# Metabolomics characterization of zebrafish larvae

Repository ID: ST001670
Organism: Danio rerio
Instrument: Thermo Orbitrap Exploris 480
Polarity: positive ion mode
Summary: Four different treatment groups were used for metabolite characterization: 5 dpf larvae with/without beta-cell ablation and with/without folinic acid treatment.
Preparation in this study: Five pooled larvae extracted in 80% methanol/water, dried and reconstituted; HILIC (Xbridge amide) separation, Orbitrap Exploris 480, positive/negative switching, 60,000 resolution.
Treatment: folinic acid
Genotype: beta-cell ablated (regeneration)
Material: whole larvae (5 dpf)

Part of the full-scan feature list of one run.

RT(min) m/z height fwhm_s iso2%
7.71 254.019 1.1e5 4 -
7.71 198.124 8.9e4 5 -
7.71 357.082 8.8e4 3 -
7.72 171.076 1.0e5 7 -
7.73 147.089 1.1e5 6 -
7.73 85.048 1.1e5 9 -
7.74 88.039 2.3e5 3 -
7.74 102.091 2.1e5 14 -
7.74 83.060 8.1e4 51 -
7.77 446.138 7.3e5 7 -
7.77 361.183 4.6e5 4 -
7.77 213.124 3.9e5 7 -
7.77 184.065 3.8e5 9 -
7.77 385.129 3.3e5 6 -
7.77 258.145 2.9e5 4 -
7.77 377.203 2.2e5 3 -
7.77 256.150 2.1e5 5 -
7.77 276.155 1.8e5 5 -
7.77 418.230 1.3e5 3 -
7.77 196.073 1.3e5 7 -
7.77 86.096 1.2e5 23 -
7.77 204.098 1.1e5 4 -
7.77 327.112 9.3e4 8 -
7.77 338.182 9.3e4 5 -
7.77 171.113 8.5e4 6 -
7.77 304.032 7.8e4 10 -
7.78 88.039 4.5e5 4 -
7.78 432.122 2.7e5 5 -
7.78 110.057 1.9e5 6 -
7.78 267.070 1.9e5 5 -
7.78 277.109 1.7e5 8 -
7.78 185.114 1.5e5 7 -
7.78 322.188 1.3e5 7 -
7.78 371.113 1.2e5 5 -
7.78 116.034 9.1e4 8 -
7.78 202.065 7.9e4 9 -
7.78 384.150 7.7e4 5 -
7.79 139.068 6.4e5 8 -
7.79 87.055 4.2e5 8 -
7.79 168.077 4.0e5 12 -
7.79 389.215 2.8e5 5 -
7.79 259.085 1.9e5 9 -
7.79 163.071 1.4e5 5 -
7.79 120.102 8.5e4 14 -
7.80 260.102 1.5e5 6 -
7.80 285.176 1.2e5 7 -
7.80 376.129 9.3e4 6 -
7.81 344.134 6.9e5 6 -
7.81 242.135 4.8e5 5 -
7.81 333.177 2.7e5 6 -
7.81 441.155 2.5e5 6 -
7.81 173.092 1.9e5 8 -
7.81 227.114 1.5e5 6 -
7.81 391.194 7.8e4 5 -
7.82 241.131 9.4e4 6 -
7.84 159.088 2.4e5 6 -
7.84 262.051 1.9e5 14 -
7.84 190.082 1.4e5 5 -
7.85 363.188 2.2e5 5 -
7.85 386.113 1.1e5 6 -
7.85 384.129 8.7e4 8 -
7.86 114.066 6.4e5 79 -
7.86 264.119 4.7e5 5 -
7.86 192.123 2.6e5 18 -
7.86 282.156 1.5e5 6 -
7.87 88.076 6.6e5 6 -
7.87 198.087 4.0e5 18 -
7.87 174.087 8.1e4 18 -
7.88 475.177 1.1e5 5 -
7.89 101.017 9.2e4 13 -
7.91 360.150 7.3e5 6 -
7.91 343.124 4.7e5 5 -
7.91 381.080 2.1e5 6 -
7.91 85.028 1.3e5 6 -
7.91 388.181 7.9e4 5 -
7.92 85.076 6.8e5 13 -
7.92 365.106 5.0e5 6 -
7.92 266.124 3.8e5 6 -
7.92 367.066 2.2e5 22 -
7.92 310.176 2.2e5 7 -
7.92 325.113 2.1e5 5 -
7.92 253.130 1.4e5 17 -
7.92 246.206 9.1e4 16 -
7.92 460.240 8.9e4 6 -
7.92 305.027 8.2e4 6 -
7.92 163.060 7.9e4 5 -
7.93 359.193 4.4e5 6 -
7.93 103.087 2.4e5 13 -
7.93 303.031 1.7e5 6 -
7.93 408.231 1.4e5 7 -
7.93 393.250 1.2e5 6 -
7.93 286.140 1.2e5 7 -
7.93 369.061 8.3e4 23 -
7.94 110.071 5.3e5 4 -
7.94 122.081 8.5e4 17 -
7.94 213.098 8.3e4 6 -
7.97 304.162 5.4e5 6 -
7.97 339.176 5.0e5 6 3
7.97 320.184 3.7e5 5 -
7.97 364.703 2.1e5 6 -
7.97 338.145 1.4e5 13 -
7.97 294.181 1.3e5 6 -
7.97 165.088 1.2e5 27 -
7.97 351.176 1.1e5 6 -
7.97 280.128 1.1e5 6 -
7.97 252.109 8.2e4 14 -
7.97 319.180 8.0e4 5 -
7.98 170.092 4.2e5 11 -
7.98 108.056 2.4e5 13 -
7.98 280.139 1.7e5 7 -
7.98 371.187 1.1e5 6 -
7.99 104.107 5.3e5 2 -
7.99 377.146 1.1e5 6 -
8.00 111.055 5.4e5 10 -
8.00 290.184 4.1e5 6 -
8.00 272.018 3.2e5 72 -
8.00 340.198 1.9e5 5 -
8.00 289.180 8.6e4 6 -
8.02 85.076 5.4e5 4 -
8.02 157.074 1.9e5 27 -
8.02 156.069 1.4e5 13 -
8.02 82.052 1.1e5 8 -
8.02 130.097 1.0e5 18 -
8.04 274.013 1.4e5 71 -
8.04 305.229 1.1e5 6 -
8.05 284.122 9.3e4 7 -
8.07 100.063 2.5e5 4 -
8.07 99.055 1.5e5 25 -
8.07 125.090 9.4e4 7 -
8.08 85.076 4.7e5 9 -
8.08 295.150 9.7e4 4 -
8.10 268.104 1.4e5 23 -
8.11 81.045 6.6e5 4 -
8.11 230.158 1.3e5 7 -
8.11 129.102 1.1e5 10 -
8.12 105.104 9.9e4 12 -
8.13 241.130 3.0e5 6 -
8.14 276.192 1.2e5 6 -
8.14 385.726 1.1e5 9 -
8.15 116.107 3.2e5 5 -
8.15 540.264 1.2e5 5 -
8.17 289.162 1.2e5 6 -
8.17 261.156 1.1e5 6 -
8.18 148.133 1.9e5 14 -
8.19 99.075 1.5e5 9 -
8.20 246.108 7.0e5 6 -
8.20 239.150 5.0e5 9 -
8.20 269.093 3.9e5 8 -
8.20 237.090 1.5e5 7 -
8.20 249.107 1.5e5 8 -
8.20 278.994 1.3e5 8 -
8.20 245.105 1.3e5 6 -
8.20 267.039 8.5e4 11 -
8.20 290.183 8.3e4 8 -
8.21 156.083 1.1e5 6 -
8.21 268.090 8.1e4 8 -
8.23 81.045 5.9e5 4 -
8.23 163.098 1.1e5 11 -
8.23 263.106 7.7e4 9 -
8.24 245.057 6.8e5 8 4
8.24 198.113 1.6e5 6 -
8.24 199.123 1.4e5 6 -
8.24 182.110 1.1e5 6 -
8.24 111.079 8.8e4 8 -
8.24 182.097 7.7e4 6 -
8.24 135.088 7.7e4 8 -
8.25 222.102 5.2e5 7 -
8.25 242.642 1.8e5 6 -
8.25 248.160 1.2e5 5 -
8.25 261.031 1.1e5 8 -
8.25 238.076 9.8e4 8 -
8.25 82.052 9.1e4 4 -
8.25 484.277 9.0e4 6 -
8.26 156.070 1.0e5 9 -
8.27 90.091 1.4e5 10 -
8.28 260.197 5.5e5 16 -
8.30 290.210 8.7e4 6 -
8.30 202.073 7.8e4 9 -
8.31 116.107 3.3e5 4 -
8.31 90.091 1.5e5 13 -
8.32 118.086 3.8e5 3 -
8.32 178.059 2.3e5 57 -
8.33 262.151 5.9e5 6 -
8.33 120.102 3.1e5 3 -
8.34 428.262 1.6e5 7 -
8.34 708.337 9.0e4 5 -
8.36 234.145 1.6e5 7 -
8.36 279.157 9.9e4 12 -
8.36 119.081 8.1e4 14 -
8.39 118.086 4.3e5 11 -
8.39 103.087 2.5e5 9 -
8.40 87.092 3.0e5 12 -
8.40 275.172 9.3e4 5 -
8.40 111.092 8.3e4 79 -
8.42 177.135 1.2e5 18 -
8.43 246.181 1.5e5 12 -
8.45 85.076 6.9e5 5 -
8.50 121.105 3.7e5 10 -
8.50 276.167 3.7e5 7 -
8.50 176.164 1.3e5 9 -
